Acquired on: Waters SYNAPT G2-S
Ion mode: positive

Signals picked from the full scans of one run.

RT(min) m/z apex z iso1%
10.05 818.477 2.8e3 2 91
10.05 279.093 2.0e3 - -
10.05 678.413 1.9e3 - -
10.05 763.982 1.8e3 - -
10.05 261.109 1.8e3 - -
10.05 730.925 1.5e3 - -
10.05 148.112 1.4e3 - -
10.05 782.438 1.4e3 - -
10.05 592.015 1.4e3 - -
10.05 337.104 1.2e3 - -
10.05 289.124 9.6e2 - -
10.05 140.068 8.5e2 - -
10.05 224.029 6.7e2 - -
10.05 825.802 4.5e2 - -
10.05 137.071 4.4e2 - -
10.05 303.104 4.0e2 - -
10.05 279.191 3.8e2 - -
10.11 700.422 2.8e3 2 70
10.11 708.413 1.9e3 2 62
10.11 713.432 1.8e3 - -
10.11 301.075 1.6e3 1 33
10.11 656.399 1.2e3 - -
10.11 634.387 6.5e2 - -
10.11 304.299 6.3e2 - -
10.11 664.383 6.3e2 - -
10.11 382.315 4.3e2 - -
10.11 189.052 3.2e2 - -
10.19 166.084 1.3e3 - -
10.19 239.089 5.9e2 - -
10.19 229.068 5.6e2 - -
10.25 245.100 1.0e3 - -
10.25 213.146 9.0e2 - -
10.33 336.838 3.9e2 - -
10.39 375.213 1.3e3 - -
10.39 230.248 1.1e3 - -
10.39 420.883 6.6e2 - -
10.39 452.831 3.6e2 - -
10.47 630.366 2.4e3 - -
10.47 271.188 1.0e3 - -
10.47 320.863 5.4e2 - -
